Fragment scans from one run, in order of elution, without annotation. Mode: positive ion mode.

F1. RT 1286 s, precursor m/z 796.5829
Product m/z	Relative
184.0405	11
613.5429	25
737.4990	100
738.1146	83

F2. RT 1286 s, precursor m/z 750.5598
Product m/z	Relative
184.0737	100
185.0772	22
186.0781	14
359.2571	4
462.3350	6

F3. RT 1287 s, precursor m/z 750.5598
Product m/z	Relative
184.0337	100
185.0789	38
462.4417	32
603.5452	37
626.4845	34
652.5674	24
663.4434	59
691.6252	32
707.7078	63
721.5252	31

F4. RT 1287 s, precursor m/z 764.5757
Product m/z	Relative
102.1279	48
146.9824	5
184.0738	100
185.0776	12
186.0778	7
359.2589	7
387.2908	23
462.3380	4

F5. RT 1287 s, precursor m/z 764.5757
Product m/z	Relative
184.0448	38
359.3665	26
378.2720	100
387.4068	55
404.4116	17
406.4345	46
462.4261	12
640.6866	31
734.2695	11
746.5653	34

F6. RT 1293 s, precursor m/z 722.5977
Product m/z	Relative
184.0736	100
185.0772	25
186.0780	11

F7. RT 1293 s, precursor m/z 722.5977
Product m/z	Relative
184.0431	100
185.0275	29
186.0233	11

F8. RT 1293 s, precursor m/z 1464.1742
Product m/z	Relative
720.5987	100
734.6442	10
743.7458	6
744.6403	64
758.6455	11
903.6866	5
927.7534	7
1405.0886	5

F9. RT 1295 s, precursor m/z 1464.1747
Product m/z	Relative
720.5821	100
721.5658	39
722.5798	20
734.5699	13
744.5645	17
745.6970	32
746.6021	85
760.6198	12
929.7297	7
1407.2994	7

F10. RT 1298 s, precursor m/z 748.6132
Product m/z	Relative
184.0702	100
185.0858	25
186.0834	12
607.6569	7
705.6132	47

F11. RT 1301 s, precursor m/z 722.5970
Product m/z	Relative
184.0739	100
185.0775	27
186.0783	11

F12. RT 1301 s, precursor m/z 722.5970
Product m/z	Relative
184.0326	100
185.0578	31
186.0278	16

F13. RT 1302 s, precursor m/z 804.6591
Product m/z	Relative
184.1325	15
419.3931	13
464.4380	17
605.6890	47
619.5615	25
663.6951	72
742.7578	11
745.4079	51
746.7705	23
761.5004	100

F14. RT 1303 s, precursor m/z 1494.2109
Product m/z	Relative
746.6268	60
747.6510	100
748.6556	48
760.6497	8
761.6810	16
762.6785	6
929.6536	4
930.7623	11
931.7517	5

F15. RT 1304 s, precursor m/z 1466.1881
Product m/z	Relative
720.0082	12
720.6434	82
734.5351	15
746.6013	100
760.6067	15
903.6865	8
929.5693	7
1407.1721	7

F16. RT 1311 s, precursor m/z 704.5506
Product m/z	Relative
184.0737	10
266.2842	9
267.2881	8
314.2780	12
339.2900	56
340.2933	100
341.2961	66
364.2601	9
365.2664	13
366.2686	7

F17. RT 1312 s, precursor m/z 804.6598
Product m/z	Relative
292.3071	4
390.3126	100
415.3378	54
523.4003	7
663.5114	8
746.5974	7
786.6208	12

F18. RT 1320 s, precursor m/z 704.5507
Product m/z	Relative
184.0736	12
266.2828	10
311.2579	17
312.2626	22
313.2648	11
339.2899	59
340.2932	100
341.2961	61
365.2650	12
563.5420	9

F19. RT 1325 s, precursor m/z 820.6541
Product m/z	Relative
104.1069	7
146.9821	22
184.0736	100
478.3303	6
532.3754	5
570.0784	5
615.5754	9
637.5606	9
679.5578	7
761.5437	21

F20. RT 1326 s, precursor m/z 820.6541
Product m/z	Relative
184.0126	6
478.3211	4
635.6763	6
679.6756	11
760.5853	12
761.5950	62
762.6469	100
776.7264	4
777.7018	4
802.6630	5

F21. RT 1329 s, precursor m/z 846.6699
Product m/z	Relative
184.0523	26
508.4022	4
661.7692	15
786.6263	15
787.8395	9
788.6833	100

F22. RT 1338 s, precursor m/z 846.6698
Product m/z	Relative
661.7418	10
705.5809	100
786.6631	7
787.7646	12
788.6503	95

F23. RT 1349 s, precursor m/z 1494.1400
Product m/z	Relative
605.6782	60
606.6265	77
607.5919	20
734.7512	13
735.7041	14
747.5725	100
748.8421	29
782.5786	4
1433.5890	30
1450.4171	14

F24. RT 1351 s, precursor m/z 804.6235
Product m/z	Relative
184.0737	100
185.0773	18
186.0780	5
413.3057	12
605.5504	7
804.6335	6

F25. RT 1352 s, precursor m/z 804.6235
Product m/z	Relative
184.0548	12
392.3496	38
413.3212	16
605.6038	23
745.5701	18
746.5587	100
786.7786	4

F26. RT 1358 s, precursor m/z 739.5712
Product m/z	Relative
264.2947	33
265.3070	8
400.2770	13
558.6129	37
559.6200	24
560.6861	8
576.6045	13
577.6144	13
695.5729	100
696.5411	79

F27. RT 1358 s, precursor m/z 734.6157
Product m/z	Relative
184.0234	11
555.4890	5
593.5751	100
636.6432	12

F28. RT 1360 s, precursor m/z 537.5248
Product m/z	Relative
113.0584	10
123.1491	7
127.0608	8
155.2003	19
169.2121	11
225.1806	26
239.2311	8
281.2504	100
282.3053	10
299.3584	14

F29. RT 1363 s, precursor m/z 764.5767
Product m/z	Relative
184.0160	7
262.2200	22
584.5931	40
586.6260	4
602.5968	12
623.5048	6
641.6090	6
721.4915	100
746.6920	4

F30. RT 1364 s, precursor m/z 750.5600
Product m/z	Relative
184.0524	80
185.0118	21
186.0947	6
604.6616	6
609.6247	17
625.6489	16
626.5935	24
663.4915	6
707.4774	100
732.6580	5

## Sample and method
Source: Homo sapiens
Mass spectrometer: LTQ Orbitrap Velos
Time: 48 h
Strain: HEK293T
Treatment: viral protein orf10 plasmid
Material: cells
Project: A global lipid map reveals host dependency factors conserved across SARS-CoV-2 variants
